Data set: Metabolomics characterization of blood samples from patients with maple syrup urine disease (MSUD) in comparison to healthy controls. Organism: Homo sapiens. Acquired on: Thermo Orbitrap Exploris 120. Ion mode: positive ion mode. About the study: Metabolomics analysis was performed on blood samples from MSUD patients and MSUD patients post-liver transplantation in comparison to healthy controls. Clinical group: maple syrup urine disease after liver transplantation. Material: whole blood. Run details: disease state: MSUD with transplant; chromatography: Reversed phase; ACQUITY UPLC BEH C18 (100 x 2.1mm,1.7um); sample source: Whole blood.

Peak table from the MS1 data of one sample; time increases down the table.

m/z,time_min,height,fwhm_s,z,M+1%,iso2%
356.8765,0.50,2.5e5,1,-,-,-
307.8683,0.50,2.5e5,2,-,-,-
363.8296,0.50,2.4e5,1,-,-,-
333.8249,0.50,2.2e5,1,-,-,-
414.8352,0.50,2.2e5,1,-,-,-
344.7428,0.50,2.2e5,2,-,-,-
346.7403,0.50,2.1e5,2,-,-,-
309.0581,0.50,2.1e5,2,-,-,-
142.0475,0.50,2.1e5,2,-,-,-
335.8221,0.50,2.1e5,1,-,-,-
291.8943,0.50,2.0e5,1,-,-,-
379.8035,0.50,2.0e5,2,-,-,-
330.7660,0.50,2.0e5,1,-,-,-
412.8380,0.50,2.0e5,1,-,-,-
409.7545,0.50,2.0e5,1,-,-,-
365.8267,0.50,2.0e5,1,-,-,-
284.8729,0.50,1.9e5,2,-,-,-
198.8760,0.50,1.9e5,3,-,-,-
287.9388,0.50,1.9e5,1,-,-,-
340.9027,0.50,1.8e5,1,-,-,-
381.8010,0.50,1.8e5,1,-,-,-
349.7987,0.50,1.8e5,1,-,-,-
239.9201,0.50,1.7e5,1,-,-,-
188.1756,0.50,1.7e5,2,-,-,-
370.8533,0.50,1.6e5,1,-,-,-
291.9750,0.50,1.6e5,2,-,-,-
393.7804,0.50,1.6e5,1,-,-,-
351.7959,0.50,1.5e5,1,-,-,-
285.8864,0.50,1.5e5,1,-,-,-
388.7246,0.50,1.4e5,1,-,-,-
437.7622,0.50,1.3e5,1,-,-,-
170.8543,0.50,1.6e6,2,-,-,-
302.7454,0.50,1.5e6,1,-,-,-
186.8282,0.50,1.3e6,2,-,-,-
322.7139,0.50,1.3e6,2,-,-,-
452.6079,0.50,1.2e6,1,-,-,-
174.8959,0.50,1.2e6,2,-,-,-
188.1393,0.50,1.2e6,2,-,-,-
378.6752,0.50,1.1e6,1,-,-,-
172.8513,0.50,1.1e6,2,-,-,-
306.7398,0.50,1.1e6,1,-,-,-
436.6339,0.50,9.9e5,1,-,-,-
188.8253,0.50,9.6e5,1,-,-,-
336.6905,0.50,9.0e5,2,-,-,-
394.6492,0.50,9.0e5,1,-,-,-
470.5791,0.50,7.8e5,1,-,-,-
396.6464,0.50,7.4e5,1,-,-,-
288.7686,0.50,7.3e5,1,-,-,-
193.9826,0.50,7.3e5,2,-,-,-
221.0420,0.50,7.1e5,2,-,-,-
456.6025,0.50,6.7e5,1,-,-,-
163.9778,0.50,6.4e5,2,-,-,-
248.7813,0.50,6.2e5,2,-,-,-
261.9280,0.50,6.1e5,1,-,-,-
376.6780,0.50,6.1e5,1,-,-,-
362.7013,0.50,6.0e5,1,-,-,-
528.5377,0.50,5.9e5,1,-,-,-
230.8100,0.50,5.8e5,1,-,-,-
512.5637,0.50,5.7e5,1,-,-,-
450.6106,0.50,5.6e5,1,-,-,-
264.7554,0.50,5.4e5,2,-,-,-
167.0217,0.50,5.3e5,2,-,-,-
286.7715,0.50,5.3e5,1,-,-,-
420.6598,0.50,5.1e5,1,-,-,-
228.8129,0.50,5.1e5,2,-,-,-
434.6367,0.50,5.1e5,1,-,-,-
526.5406,0.50,5.0e5,1,-,-,-
324.7113,0.50,5.0e5,1,-,-,-
472.5764,0.50,4.7e5,1,-,-,-
158.9220,0.50,4.6e5,2,-,-,-
230.9431,0.50,4.5e5,2,-,-,-
440.6283,0.50,4.4e5,1,-,-,-
83.0217,0.50,4.2e5,1,-,-,-
392.6518,0.50,4.2e5,1,-,-,-
422.6571,0.50,4.2e5,1,-,-,-
364.6983,0.50,3.9e5,1,-,-,-
494.5928,0.50,3.8e5,1,-,-,-
289.8970,0.50,3.7e5,2,-,-,-
290.7658,0.50,3.7e5,1,-,-,-
321.8841,0.50,3.6e5,1,-,-,-
368.8888,0.50,3.4e5,1,-,-,-
377.8453,0.50,3.4e5,1,-,-,-
398.6438,0.50,3.1e5,1,-,-,-
252.1629,0.50,2.9e5,1,-,-,-
264.9728,0.50,2.9e5,2,-,-,-
267.9152,0.50,2.8e5,2,-,-,-
335.8606,0.50,2.8e5,1,-,-,-
305.9100,0.50,2.7e5,1,-,-,-
336.9410,0.50,2.7e5,1,-,-,-
360.7041,0.50,2.7e5,1,-,-,-
151.0478,0.50,2.7e5,2,-,-,-
306.7871,0.50,2.6e5,1,-,-,-
190.8233,0.50,2.5e5,1,-,-,-
178.0086,0.50,2.4e5,2,-,-,-
379.8424,0.50,2.3e5,1,-,-,-
317.8509,0.50,2.2e5,1,-,-,-
98.9201,0.50,2.0e5,2,-,-,-
212.8390,0.50,2.0e5,1,-,-,-
232.8070,0.50,1.9e5,1,-,-,-
176.8940,0.50,1.9e5,1,-,-,-
298.9181,0.50,1.8e5,1,-,-,-
173.0919,0.50,1.8e5,3,-,-,-
214.8362,0.50,1.8e5,1,-,-,-
308.7842,0.50,1.7e5,1,-,-,-
319.8481,0.50,1.6e5,1,-,-,-
211.9547,0.50,1.6e5,1,-,-,-
238.0451,0.50,1.5e5,3,-,-,-
451.7780,0.50,1.4e5,1,-,-,-
158.0214,0.50,1.3e5,1,-,-,-
363.8687,0.50,1.3e5,1,-,-,-
207.9982,0.51,1.6e6,2,-,-,-
223.9721,0.51,1.5e6,1,-,-,-
245.9541,0.51,1.1e6,1,-,-,-
276.9851,0.51,9.1e5,1,-,-,-
319.8866,0.51,7.6e5,1,-,-,-
261.0112,0.51,6.3e5,2,-,-,-
149.0638,0.51,6.2e5,1,-,-,-
205.0681,0.51,6.1e5,2,-,-,-
303.9126,0.51,5.7e5,1,-,-,-
350.9177,0.51,4.6e5,1,-,-,-
229.9801,0.51,4.5e5,1,-,-,-
334.9437,0.51,4.1e5,1,-,-,-
278.9823,0.51,4.0e5,1,-,-,-
352.9149,0.51,4.0e5,1,-,-,-
366.8914,0.51,3.3e5,1,-,-,-
399.0899,0.51,3.2e5,1,-,-,-
393.8190,0.51,3.1e5,1,-,-,-
225.9702,0.51,2.5e5,1,-,-,-
263.0082,0.51,2.4e5,1,-,-,-
281.9307,0.51,2.2e5,1,-,-,-
235.0214,0.51,2.2e5,2,-,-,-
297.9047,0.51,2.1e5,1,-,-,-
268.9822,0.51,2.0e5,2,-,-,-
318.9698,0.51,1.4e5,1,-,-,-
186.0162,0.51,1.1e6,2,-,-,-
279.0476,0.51,6.5e5,2,-,-,-
338.9852,0.51,4.8e5,1,-,-,-
152.0318,0.51,4.0e5,2,-,-,-
192.0243,0.51,3.9e5,2,-,-,-
208.9611,0.51,2.9e5,2,-,-,-
323.0113,0.51,1.9e5,1,-,-,-
159.0764,0.52,1.6e6,1,1,11,-
170.0423,0.52,1.4e6,2,-,-,-
198.0849,0.52,8.1e5,2,-,-,-
192.9872,0.52,3.8e5,2,-,-,-
298.9928,0.52,3.4e5,2,-,-,-
263.0737,0.52,2.9e5,2,-,-,-
378.9591,0.52,2.5e5,3,-,-,-
243.0377,0.52,2.2e5,2,-,-,-
253.0083,0.52,1.7e5,2,-,-,-
283.0189,0.52,1.5e5,2,-,-,-
133.0609,0.52,1.2e6,3,-,-,-
106.0501,0.52,1.0e6,2,-,-,-
256.1026,0.52,5.9e5,2,-,-,-
270.1183,0.52,5.4e5,2,-,-,-
76.0393,0.52,4.4e5,2,-,-,-
74.0600,0.52,2.6e5,3,-,-,-
144.0656,0.52,1.9e5,5,-,-,-
319.1611,0.52,1.9e5,2,-,-,-
378.0367,0.52,1.7e5,2,-,-,-
223.0812,0.52,1.3e5,3,-,-,-
91.0584,0.52,1.2e5,1,-,-,-
235.1652,0.53,9.9e5,2,-,-,-
102.0552,0.53,9.7e5,2,-,-,-
184.0733,0.53,8.8e5,3,1,10,-
223.0924,0.53,8.7e5,2,-,-,-
241.1030,0.53,5.3e5,2,-,-,-
84.0445,0.53,5.1e5,2,-,-,-
260.0529,0.53,3.9e5,2,-,-,-
193.1546,0.53,3.6e5,2,-,-,-
163.1096,0.53,3.3e5,2,-,-,-
88.0394,0.53,3.2e5,3,-,-,-
117.0660,0.53,3.0e5,2,-,-,-
191.0662,0.53,3.0e5,2,-,-,-
116.0344,0.53,2.8e5,4,-,-,-
183.0862,0.53,2.7e5,3,-,-,-
109.0286,0.53,2.5e5,2,-,-,-
263.0526,0.53,2.3e5,6,-,-,-
262.1398,0.53,2.2e5,3,-,-,-
142.0264,0.53,1.9e5,2,-,-,-
309.1292,0.53,1.9e5,2,-,-,-
308.1089,0.53,1.8e5,2,-,-,-
238.0921,0.53,1.7e5,2,-,-,-
289.0917,0.53,1.7e5,2,-,-,-
144.1020,0.53,1.5e5,2,-,-,-
128.0178,0.53,1.4e5,2,-,-,-
349.2082,0.53,1.3e5,2,-,-,-
180.0866,0.53,1.4e6,4,1,8,-
205.0819,0.53,1.0e6,5,-,-,-
97.0286,0.53,1.0e6,3,-,-,-
163.0600,0.53,7.2e5,3,1,6,-
166.0532,0.53,6.3e5,3,-,-,-
252.1078,0.53,5.1e5,2,-,-,-
225.0159,0.53,4.9e5,2,-,-,-
260.1353,0.53,4.2e5,1,-,-,-
212.0431,0.53,4.0e5,3,-,-,-
146.0812,0.53,1.9e5,3,-,-,-
408.0901,0.53,1.6e5,2,-,-,-
343.1234,0.53,1.4e5,2,-,-,-
361.2221,0.53,1.2e5,3,-,-,-
340.0809,0.53,1.5e6,3,1,14,4
356.0758,0.53,7.8e5,3,-,-,-
159.0514,0.53,5.6e5,2,-,-,-
243.0264,0.53,4.9e5,4,-,-,-
187.0002,0.53,4.5e5,4,-,-,-
115.0392,0.53,2.0e5,5,-,-,-
445.0865,0.53,1.8e5,2,-,-,-
342.1395,0.53,1.8e5,3,-,-,-
290.0759,0.53,1.8e5,2,-,-,-
115.0868,0.53,1.4e5,3,-,-,-
152.0221,0.53,1.4e5,2,-,-,-
374.0419,0.53,1.3e5,4,-,-,-
179.0549,0.53,1.2e5,5,-,-,-
129.0660,0.54,8.7e5,1,-,-,-
171.0053,0.54,5.7e5,3,-,-,-
115.0634,0.54,2.5e5,3,-,-,-
447.0677,0.54,2.5e5,2,-,-,-
177.0870,0.54,2.5e5,9,-,-,-
333.0582,0.54,2.3e5,4,-,-,-
262.1033,0.54,2.1e5,4,-,-,-
347.1674,0.54,2.0e5,3,-,-,-
432.1712,0.54,1.8e5,2,-,-,-
488.0567,0.54,1.4e5,2,-,-,-
116.0457,0.54,1.3e5,3,-,-,-
381.0794,0.54,5.7e5,3,1,19,-
317.0559,0.54,5.4e5,5,1,12,-
490.1768,0.54,3.6e5,2,1,30,-
476.1612,0.54,2.6e5,1,-,-,-
222.0972,0.54,2.2e5,8,-,-,-
403.1559,0.54,1.8e5,2,-,-,-
456.1824,0.54,1.5e5,2,-,-,-
228.1223,0.54,1.5e5,2,-,-,-
462.1818,0.54,1.4e5,2,-,-,-
284.0800,0.54,1.3e5,4,-,-,-
242.1248,0.54,1.3e5,2,-,-,-
87.0806,0.55,1.6e6,3,-,-,-
294.0955,0.55,5.6e5,1,-,-,-
365.1054,0.55,5.3e5,3,1,12,-
338.0652,0.55,4.3e5,4,-,-,-
265.0230,0.55,2.7e5,4,-,-,-
310.1133,0.55,2.6e5,4,-,-,-
441.1006,0.55,1.3e5,3,-,-,-
360.1500,0.55,1.1e6,3,1,13,-
489.1146,0.55,5.3e5,3,1,19,-
245.1356,0.55,4.3e5,2,-,-,-
103.0392,0.55,3.3e5,4,-,-,-
353.0358,0.55,1.9e5,6,-,-,-
263.0874,0.56,1.2e6,5,1,11,-
138.0549,0.56,6.1e5,2,-,-,-
245.0610,0.56,2.9e5,2,-,-,-
526.0730,0.56,2.2e5,2,-,-,-
493.0627,0.56,2.0e5,2,-,-,-
257.0744,0.56,1.3e5,6,-,-,-
688.1258,0.56,1.2e5,3,-,-,-
341.0034,0.56,9.8e5,16,-,-,-
323.1450,0.56,6.9e5,3,-,-,-
406.1568,0.56,5.0e5,2,-,-,-
406.0417,0.56,2.1e5,2,-,-,-
87.0442,0.56,2.1e5,4,-,-,-
468.1938,0.56,1.6e5,2,-,-,-
306.0930,0.56,1.5e5,4,-,-,-
154.0587,0.56,1.3e5,2,-,-,-
70.0650,0.57,1.1e6,1,-,-,-
117.0548,0.57,3.9e5,6,-,-,-
242.1135,0.57,3.8e5,3,-,-,-
477.0790,0.57,3.4e5,2,-,-,-
126.0551,0.57,1.9e5,6,-,-,-
383.9653,0.57,1.9e5,4,-,-,-
170.0327,0.57,1.6e5,2,-,-,-
204.0866,0.57,1.1e6,5,1,10,-
263.1463,0.57,1.0e6,3,1,11,-
133.0738,0.57,9.4e5,4,-,-,-
381.9861,0.57,7.1e5,8,-,-,-
104.0708,0.57,6.0e5,4,-,-,-
425.1712,0.57,4.8e5,3,-,-,-
461.0728,0.57,3.2e5,3,-,-,-
383.9831,0.57,2.8e5,2,-,-,-
443.9862,0.57,2.8e5,5,-,-,-
769.1697,0.57,2.4e5,2,-,-,-
167.1542,0.57,2.0e5,5,-,-,-
716.2589,0.57,1.9e5,3,-,-,-
276.1551,0.57,1.5e5,3,-,-,-
130.0693,0.57,1.5e5,2,-,-,-
319.1251,0.57,1.4e5,3,-,-,-
640.1061,0.57,1.4e5,5,-,-,-
349.0176,0.57,1.1e6,8,-,-,-
344.0140,0.57,5.8e5,6,-,-,-
405.0094,0.57,3.2e5,10,-,-,-
458.1871,0.57,2.3e5,2,-,-,-
147.0223,0.57,2.0e5,2,-,-,-
168.9897,0.57,1.6e5,4,-,-,-
632.1719,0.57,1.5e5,5,-,-,-
229.1295,0.57,1.4e5,3,-,-,-
516.0074,0.57,1.3e5,4,-,-,-
131.1181,0.57,1.2e5,1,-,-,-
179.6300,0.58,4.4e5,1,-,-,-
162.0761,0.58,2.4e5,3,-,-,-
546.2032,0.58,1.7e5,2,-,-,-
157.0243,0.58,1.6e5,3,-,-,-
286.1033,0.58,7.3e5,7,-,-,-
930.1912,0.58,6.6e5,3,1,30,-
191.1026,0.58,4.7e5,4,-,-,-
69.0334,0.58,2.6e5,3,-,-,-
676.0565,0.58,1.8e5,2,-,-,-
114.0551,0.58,1.7e5,3,-,-,-
482.1981,0.58,1.6e5,3,-,-,-
870.3087,0.58,1.4e5,4,-,-,-
73.2748,0.59,1.2e6,5,-,-,-
188.1029,0.59,1.1e6,4,1,10,-
230.1135,0.59,9.8e5,3,1,11,-
350.0154,0.59,8.8e5,14,-,-,-
332.0571,0.59,8.3e5,11,-,-,-
351.0129,0.59,5.1e5,6,-,-,-
157.0608,0.59,4.8e5,3,-,-,-
186.0761,0.59,4.6e5,3,-,-,-
117.0678,0.59,4.2e5,3,-,-,-
264.1187,0.59,3.9e5,3,-,-,-
562.0842,0.59,3.5e5,3,-,-,-
239.0638,0.59,2.9e5,3,-,-,-
708.2560,0.59,2.8e5,3,1,34,-
674.0771,0.59,2.4e5,4,-,-,-
642.1078,0.59,2.0e5,4,1,54,-
238.0921,0.59,1.9e5,4,-,-,-
162.0219,0.59,1.9e5,3,-,-,-
214.1185,0.59,1.8e5,2,-,-,-
187.0578,0.59,1.6e5,5,-,-,-
143.0339,0.59,1.5e5,4,-,-,-
73.5255,0.59,1.4e5,4,-,-,-
686.0058,0.59,1.3e5,8,-,-,-
519.2995,0.59,1.2e5,4,-,-,-
189.0870,0.59,1.6e6,6,1,9,-
333.0519,0.59,5.4e5,10,-,-,-
585.1892,0.59,3.6e5,4,-,-,-
641.1087,0.59,2.8e5,5,-,-,-
73.2741,0.59,2.5e5,5,-,-,-
623.1355,0.59,2.5e5,2,-,-,-
255.0379,0.59,2.5e5,4,-,-,-
433.1565,0.59,1.9e5,2,-,-,-
161.0921,0.59,1.8e5,5,-,-,-
370.1708,0.59,1.7e5,4,-,-,-
182.1023,0.59,1.6e5,3,-,-,-
620.2399,0.59,1.5e5,1,-,-,-
342.0150,0.59,1.4e5,3,-,-,-
753.1640,0.59,1.4e5,2,-,-,-
218.0789,0.59,1.3e5,3,-,-,-
282.2789,0.59,1.2e5,9,-,-,-
629.1535,0.59,1.2e5,4,-,-,-
219.0976,0.60,7.9e5,5,-,-,-
276.1188,0.60,3.8e5,4,-,-,-
129.0548,0.60,3.6e5,4,-,-,-
337.1603,0.60,3.5e5,4,-,-,-
676.2410,0.60,1.2e5,3,-,-,-
144.1019,0.60,6.5e5,3,-,-,-
134.0271,0.60,5.5e5,3,-,-,-
188.1155,0.60,4.7e5,3,-,-,-
427.0950,0.60,4.5e5,4,-,-,-
361.1653,0.60,3.1e5,2,-,-,-
231.1340,0.60,2.5e5,4,-,-,-
192.1230,0.60,1.8e5,3,-,-,-
515.2198,0.60,1.7e5,2,-,-,-
390.9883,0.61,9.6e5,4,-,-,-
214.0512,0.61,5.5e5,3,2,23,-
190.1186,0.61,3.9e5,3,-,-,-
130.0864,0.61,2.2e5,3,-,-,-
651.0985,0.61,1.6e5,4,-,-,-
348.0139,0.61,1.4e5,4,-,-,-
88.0758,0.61,1.3e5,5,-,-,-
287.1072,0.61,1.3e5,4,-,-,-
187.1078,0.61,1.2e5,4,-,-,-
721.2512,0.61,1.2e5,3,-,-,-
192.0865,0.61,1.2e5,3,-,-,-
332.1451,0.61,6.9e5,3,-,-,-
272.1064,0.61,5.6e5,4,-,-,-
647.1025,0.61,5.4e5,4,1,25,55
296.0468,0.61,1.8e5,4,-,-,-
231.0928,0.61,1.2e5,3,-,-,-
392.9850,0.62,7.6e5,5,1,22,60
186.1059,0.62,4.9e5,3,-,-,-
293.0746,0.62,4.0e5,3,-,-,-
499.2134,0.62,2.1e5,3,-,-,-
283.2631,0.62,1.8e5,25,-,-,-
237.0965,0.62,1.4e5,6,-,-,-
375.2239,0.62,1.4e5,2,-,-,-
607.1714,0.62,1.4e5,6,-,-,-
544.1688,0.62,1.4e5,4,-,-,-
236.1130,0.62,1.3e5,3,-,-,-
247.0925,0.62,1.1e6,5,1,13,-
179.6300,0.62,8.7e5,6,-,-,-
359.0072,0.62,8.6e5,4,1,11,-
518.2962,0.62,5.6e5,4,-,-,-
384.1499,0.62,3.2e5,5,-,-,-
224.1129,0.62,3.2e5,4,-,-,-
462.1945,0.62,2.5e5,2,-,-,-
575.0980,0.62,1.9e5,3,-,-,-
166.0261,0.62,1.4e5,3,-,-,-
323.9958,0.62,1.4e5,15,-,-,-
238.0380,0.62,1.3e5,4,-,-,-
505.1767,0.62,1.2e5,5,-,-,-
522.2033,0.62,9.0e5,5,1,28,-
797.2675,0.62,8.8e5,4,1,35,-
